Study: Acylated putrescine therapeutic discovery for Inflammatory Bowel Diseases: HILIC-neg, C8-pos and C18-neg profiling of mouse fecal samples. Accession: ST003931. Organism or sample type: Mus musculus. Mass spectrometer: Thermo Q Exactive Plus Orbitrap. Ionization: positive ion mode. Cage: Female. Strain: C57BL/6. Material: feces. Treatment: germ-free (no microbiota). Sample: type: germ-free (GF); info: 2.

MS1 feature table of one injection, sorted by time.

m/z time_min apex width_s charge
687.494 5.53 6.0e5 6 1
479.016 5.53 3.7e5 5 3
348.290 5.54 1.1e6 5 1
458.399 5.54 7.5e5 5 1
383.256 5.54 5.6e5 3 1
580.364 5.54 5.3e5 3 1
687.996 5.54 4.1e5 6 1
356.279 5.54 3.2e5 3 -
249.185 5.55 3.5e5 7 -
376.342 5.55 5.6e5 4 1
761.482 5.56 1.3e6 2 1
388.323 5.56 4.0e5 4 1
665.481 5.56 3.8e5 7 2
557.381 5.56 3.4e5 6 -
325.211 5.57 9.1e5 3 1
393.278 5.57 4.4e5 5 1
641.403 5.58 4.7e5 7 1
303.229 5.58 3.3e5 4 -
364.185 5.59 3.8e5 6 -
572.369 5.59 3.7e5 4 1
412.378 5.59 4.4e5 4 1
557.047 5.59 3.5e5 6 -
404.316 5.60 6.7e5 3 1
327.220 5.61 1.5e6 5 1
354.231 5.61 4.9e5 5 1
426.297 5.61 3.2e5 3 1
508.340 5.61 3.1e5 3 -
355.215 5.61 1.9e6 5 1
845.621 5.61 1.1e6 4 1
341.200 5.61 9.8e5 5 1
598.431 5.61 9.0e5 3 1
807.674 5.61 8.1e5 3 1
278.245 5.61 7.7e5 7 1
313.205 5.61 7.5e5 5 1
635.387 5.61 7.4e5 4 1
379.263 5.61 4.5e5 5 -
686.541 5.61 3.9e5 4 1
405.278 5.61 3.3e5 5 1
611.455 5.61 3.3e5 4 1
377.197 5.62 7.8e5 6 1
490.374 5.62 7.2e5 3 1
395.367 5.62 4.5e5 3 1
649.403 5.62 3.2e5 4 -
601.450 5.62 3.0e5 3 1
419.293 5.62 3.4e5 4 1
353.304 5.63 6.2e5 4 -
642.514 5.63 4.8e5 4 -
491.292 5.63 1.4e6 3 1
351.227 5.63 1.4e6 4 1
598.488 5.63 6.4e5 5 1
328.321 5.63 3.6e5 4 -
554.462 5.64 6.9e5 5 1
851.638 5.64 4.6e5 6 -
370.331 5.65 3.8e5 4 -
513.274 5.65 3.6e5 3 -
510.436 5.65 7.2e5 4 1
256.227 5.65 6.6e5 4 -
466.410 5.66 7.3e5 4 1
577.397 5.66 5.0e5 7 3
368.316 5.66 3.8e5 5 -
243.195 5.66 7.3e5 4 1
334.331 5.66 3.4e5 4 1
353.245 5.66 1.1e6 3 1
315.289 5.66 1.1e6 4 1
317.305 5.66 1.1e6 4 1
771.645 5.66 9.6e5 2 1
492.323 5.66 8.6e5 3 1
475.297 5.66 6.5e5 3 1
422.384 5.66 5.3e5 4 -
793.627 5.66 4.7e5 3 -
497.279 5.66 3.8e5 3 1
250.177 5.67 1.1e6 5 1
592.408 5.67 5.0e5 5 -
259.190 5.67 4.6e5 4 1
266.172 5.67 1.4e6 10 1
669.613 5.67 7.0e5 3 1
737.482 5.67 5.2e5 4 1
557.065 5.67 4.1e5 6 -
571.741 5.67 3.4e5 5 3
362.303 5.68 6.2e5 5 -
542.390 5.68 5.3e5 6 -
221.175 5.68 4.1e5 5 -
592.073 5.68 4.8e5 6 -
804.566 5.68 3.3e5 6 2
527.714 5.69 4.9e5 6 3
557.399 5.69 3.8e5 6 3
782.554 5.69 3.7e5 8 1
716.505 5.69 6.1e5 7 -
416.337 5.70 7.9e5 9 1
424.282 5.70 7.1e5 5 1
322.250 5.70 4.2e5 4 1
760.541 5.70 4.1e5 7 2
513.039 5.70 4.1e5 6 3
384.347 5.70 1.6e6 5 1
589.564 5.70 1.1e6 3 1
399.250 5.70 9.1e5 6 1
739.030 5.70 4.3e5 7 -
498.698 5.70 3.3e5 6 -
636.553 5.70 3.0e5 4 1
315.337 5.70 1.7e6 4 1
715.500 5.70 1.4e6 7 -
519.359 5.70 1.3e6 3 1
406.329 5.70 1.0e6 4 1
421.292 5.70 8.5e5 4 1
456.441 5.70 5.4e5 4 1
542.724 5.70 5.3e5 6 -
606.749 5.70 4.1e5 6 1
783.055 5.70 3.2e5 6 -
334.310 5.71 1.1e6 9 1
296.219 5.71 5.1e5 4 1
356.292 5.71 3.9e5 4 -
238.067 5.71 3.4e5 7 -
636.478 5.72 4.5e5 7 2
738.528 5.73 4.9e5 7 -
594.380 5.73 1.5e6 2 1
664.585 5.73 8.8e5 3 1
607.083 5.73 3.2e5 7 -
498.363 5.74 3.2e5 6 -
711.574 5.74 3.0e5 3 1
591.459 5.74 3.0e5 2 1
739.605 5.75 1.8e6 2 1
425.304 5.75 5.9e5 4 1
717.016 5.75 3.9e5 7 -
581.756 5.75 3.7e5 6 3
694.502 5.75 3.5e5 7 2
395.214 5.75 3.1e5 5 -
538.386 5.75 1.0e6 4 1
569.477 5.75 8.0e5 3 1
257.266 5.76 5.7e5 33 -
582.070 5.76 3.0e5 5 -
576.393 5.76 3.2e5 5 3
389.197 5.77 1.0e6 6 1
929.686 5.78 4.6e5 5 1
631.465 5.78 4.4e5 4 -
609.483 5.78 1.8e6 3 1
508.376 5.78 1.3e6 4 -
885.721 5.78 9.0e5 3 1
300.289 5.78 7.1e5 4 1
379.262 5.78 5.3e5 3 -
380.247 5.78 4.8e5 5 -
452.313 5.78 3.6e5 2 -
530.358 5.78 3.5e5 2 1
382.234 5.78 3.0e5 4 -
923.668 5.79 1.1e6 3 1
612.446 5.80 1.9e6 4 1
381.231 5.80 1.5e6 5 -
488.311 5.80 1.1e6 3 1
430.331 5.80 8.2e5 4 1
353.236 5.80 6.0e5 5 -
367.215 5.80 6.0e5 5 -
339.220 5.80 5.0e5 5 1
509.379 5.80 4.3e5 4 -
403.213 5.80 4.1e5 5 -
974.780 5.80 3.9e5 2 -
841.605 5.80 3.1e5 3 2
687.418 5.80 3.1e5 4 -
406.297 5.80 1.7e6 2 -
374.305 5.80 1.2e6 3 1
420.313 5.80 7.6e5 2 -
485.271 5.80 4.8e5 2 -
719.560 5.80 4.8e5 4 1
745.575 5.80 3.1e5 2 -
685.535 5.81 7.0e5 4 -
567.081 5.81 3.5e5 6 -
381.272 5.81 1.6e6 9 1
381.317 5.81 1.2e6 8 -
779.618 5.81 7.0e5 2 1
961.774 5.81 5.7e5 2 -
363.286 5.81 5.1e5 3 -
510.392 5.82 5.9e5 3 -
461.419 5.82 3.3e5 1 -
499.286 5.82 3.2e5 2 -
765.602 5.82 1.7e6 2 1
763.565 5.82 8.0e5 5 1
711.574 5.82 5.6e5 2 1
513.302 5.82 4.4e5 3 -
686.538 5.82 3.8e5 3 -
805.646 5.82 3.7e5 1 -
679.518 5.82 1.6e6 3 1
782.665 5.82 9.3e5 3 -
764.605 5.82 3.6e5 2 -
468.345 5.83 1.5e6 4 -
460.414 5.83 6.8e5 4 -
596.745 5.83 6.3e5 6 -
606.098 5.83 4.5e5 2 -
289.293 5.83 4.2e5 35 -
407.314 5.84 1.4e6 4 -
775.564 5.84 4.4e5 2 -
983.754 5.84 4.3e5 2 1
312.316 5.84 3.7e5 3 -
384.306 5.84 7.6e5 3 -
611.420 5.84 6.3e5 6 -
1039.832 5.84 3.4e5 2 -
707.599 5.85 1.0e6 2 -
425.326 5.85 5.1e5 3 -
417.357 5.85 1.1e6 9 -
642.602 5.85 4.9e5 2 -
1037.825 5.86 1.2e6 4 1
768.576 5.86 8.9e5 3 -
557.945 5.86 8.1e5 3 -
668.618 5.86 7.7e5 4 -
444.271 5.86 6.6e5 7 -
626.095 5.86 4.4e5 3 -
736.596 5.86 1.5e6 2 1
385.311 5.86 1.1e6 8 -
665.498 5.86 5.6e5 3 -
833.588 5.86 3.4e5 1 -
360.288 5.86 4.7e5 2 -
344.313 5.87 9.1e5 5 -
789.561 5.87 5.2e5 2 2
317.305 5.87 3.8e5 5 -
801.575 5.87 1.8e6 5 -
770.576 5.87 1.8e6 4 1
557.443 5.87 1.8e6 2 -
379.351 5.87 1.6e6 4 -
250.261 5.87 1.1e6 5 -
737.098 5.87 1.0e6 2 -
611.754 5.87 7.8e5 4 -
708.600 5.87 6.4e5 6 -
818.565 5.87 5.4e5 4 -
725.609 5.87 3.8e5 2 -
547.396 5.88 5.6e5 6 -
399.327 5.88 5.6e5 5 -
576.412 5.88 4.9e5 7 -
561.737 5.88 5.8e5 6 3
755.655 5.88 4.1e5 5 -
420.348 5.88 3.8e5 3 -
532.720 5.89 5.1e5 5 -
307.262 5.89 4.0e5 3 -
449.284 5.89 1.3e6 5 -
457.283 5.89 1.3e6 6 -
415.357 5.89 1.3e6 8 -
802.579 5.89 1.0e6 4 -
576.747 5.89 5.4e5 2 -
626.095 5.90 5.1e5 3 -
811.574 5.90 3.9e5 3 -
372.310 5.90 3.1e5 8 -
741.516 5.90 8.3e5 4 1
767.548 5.90 6.6e5 2 -
518.045 5.90 5.0e5 2 -
324.289 5.90 4.6e5 3 -
368.425 5.90 1.9e6 4 -
665.499 5.90 8.0e5 5 2
547.061 5.90 5.6e5 3 -
367.320 5.90 4.3e5 4 -
547.730 5.90 4.2e5 2 -
508.347 5.91 7.9e5 4 -
596.075 5.91 4.3e5 3 -
314.277 5.91 3.4e5 5 -
385.331 5.91 9.9e5 5 1
425.304 5.91 4.9e5 5 1
392.364 5.91 4.4e5 8 -
745.535 5.91 4.2e5 5 -
785.668 5.91 3.8e5 2 -
450.288 5.91 3.5e5 3 -
756.651 5.92 1.3e6 7 1
511.255 5.92 7.7e5 6 -
513.302 5.92 6.0e5 4 -
369.428 5.92 5.2e5 3 -
586.078 5.92 3.9e5 4 -
631.123 5.92 3.6e5 2 -
466.274 5.92 3.2e5 3 -
579.242 5.92 3.1e5 4 -
532.386 5.92 5.2e5 4 -
616.113 5.93 4.4e5 3 -
339.289 5.93 3.6e5 3 -
790.063 5.93 3.0e5 1 -
615.778 5.94 4.9e5 5 -
421.309 5.94 4.6e5 5 -
586.429 5.95 4.7e5 6 3
571.753 5.95 4.5e5 5 -
601.104 5.95 4.4e5 5 -
594.412 5.95 3.8e5 4 -
330.336 5.95 3.4e5 62 -
616.761 5.95 3.1e5 6 -
711.574 5.96 4.9e5 8 -
664.585 5.97 3.1e5 5 1
461.418 5.98 1.6e6 4 1
616.092 5.98 4.7e5 9 3
631.102 6.00 3.3e5 6 -
402.357 6.01 3.1e5 5 -
630.767 6.01 3.5e5 7 -
407.313 6.02 9.4e5 5 -
771.574 6.03 6.3e5 4 -
595.760 6.03 4.6e5 6 1
610.436 6.03 3.9e5 6 3
581.084 6.03 6.1e5 7 -
279.159 6.04 6.3e5 5 1
449.337 6.04 9.7e5 4 1
408.308 6.04 8.6e5 21 1
626.463 6.04 8.0e5 4 1
429.240 6.04 6.6e5 4 1
772.578 6.04 3.3e5 4 1
626.349 6.04 3.0e5 4 1
581.418 6.05 5.8e5 7 -
566.743 6.05 4.9e5 7 -
596.094 6.05 4.0e5 8 -
367.368 6.06 7.8e5 4 1
425.304 6.06 4.4e5 4 1
319.299 6.06 4.1e5 5 1
615.422 6.07 3.3e5 5 -
552.402 6.07 1.0e6 5 1
566.409 6.07 4.7e5 7 -
418.353 6.08 6.0e5 4 1
551.733 6.08 3.5e5 8 3
649.802 6.09 3.9e5 5 3
383.315 6.09 3.1e5 5 1
423.308 6.09 1.0e6 4 1
537.058 6.09 3.6e5 7 3
796.570 6.09 3.2e5 6 2
461.323 6.10 1.8e6 4 1
486.430 6.10 4.3e5 5 1
635.127 6.10 4.2e5 7 3
456.368 6.11 1.3e6 4 1
427.357 6.11 4.0e5 5 1
570.400 6.11 3.0e5 4 1
694.520 6.12 6.8e5 10 2
620.451 6.12 3.8e5 8 3
511.283 6.13 7.7e5 5 1
393.298 6.14 7.5e5 4 1
388.342 6.14 3.7e5 5 1
256.227 6.14 3.4e5 5 -
606.110 6.15 4.0e5 7 -
583.396 6.15 5.4e5 9 1
429.373 6.16 6.1e5 5 1
376.321 6.16 5.3e5 5 1
605.777 6.16 3.6e5 7 -
591.100 6.16 3.5e5 6 3
296.219 6.17 8.0e5 18 1
324.326 6.17 5.9e5 5 1
635.439 6.18 3.0e5 7 3
576.425 6.19 3.3e5 8 3
644.457 6.19 3.0e5 7 3
449.154 6.19 4.4e5 17 1
423.326 6.20 1.2e6 5 1
395.313 6.20 7.3e5 4 1
415.357 6.20 1.4e6 6 1
437.339 6.20 8.7e5 5 1
484.472 6.20 4.9e5 4 -
615.441 6.20 4.3e5 8 3
629.782 6.20 4.0e5 7 3
441.336 6.20 3.8e5 4 -
600.431 6.22 5.4e5 7 1
615.107 6.22 4.3e5 7 -
237.075 6.23 8.5e5 29 -
600.765 6.23 4.8e5 8 3
427.282 6.23 3.0e5 6 -
585.756 6.25 4.7e5 7 3
458.384 6.26 9.1e5 3 1
571.080 6.26 4.2e5 8 1
238.067 6.26 3.9e5 29 -
377.266 6.26 8.2e5 33 -
556.405 6.26 4.0e5 7 -
339.289 6.27 1.0e6 4 1
306.276 6.27 1.0e6 26 -
427.342 6.27 8.2e5 3 1
669.485 6.27 4.4e5 6 -
439.354 6.27 1.4e6 3 1
417.372 6.28 1.5e6 3 1
409.331 6.28 1.5e6 3 1
266.172 6.28 9.5e5 6 1
434.399 6.28 4.9e5 3 1
263.237 6.28 1.3e6 3 1
405.300 6.28 1.1e6 8 1
331.260 6.28 7.8e5 4 -
399.362 6.28 7.5e5 3 1
256.227 6.28 7.5e5 4 1
654.810 6.28 5.4e5 7 -
278.245 6.28 4.5e5 19 1
669.149 6.28 4.5e5 7 1
571.415 6.28 4.0e5 7 -
369.231 6.28 3.6e5 5 1
640.468 6.28 3.1e5 7 -
607.497 6.29 1.8e6 3 1
629.479 6.29 1.1e6 3 1
323.225 6.29 1.1e6 5 1
285.298 6.29 1.1e6 36 -
383.247 6.29 7.8e5 5 -
432.383 6.29 3.9e5 5 2
405.229 6.29 3.9e5 6 1
245.226 6.29 3.8e5 4 1
556.740 6.29 3.7e5 7 3
640.133 6.30 4.6e5 7 -
654.474 6.30 4.3e5 7 -
391.213 6.30 1.1e6 6 1
723.541 6.30 7.8e5 10 1
355.252 6.30 5.7e5 5 -
379.282 6.31 6.2e5 30 -
655.145 6.31 3.3e5 5 -
639.798 6.31 5.1e5 7 -
745.554 6.31 3.1e5 7 1
444.383 6.32 8.2e5 5 -
724.043 6.32 7.1e5 9 1
360.347 6.32 3.2e5 4 1
343.320 6.33 1.0e6 4 1
625.123 6.33 5.7e5 7 3
413.341 6.33 4.9e5 4 1
362.363 6.34 1.7e6 4 1
625.792 6.34 3.0e5 6 -
376.378 6.34 4.2e5 3 1
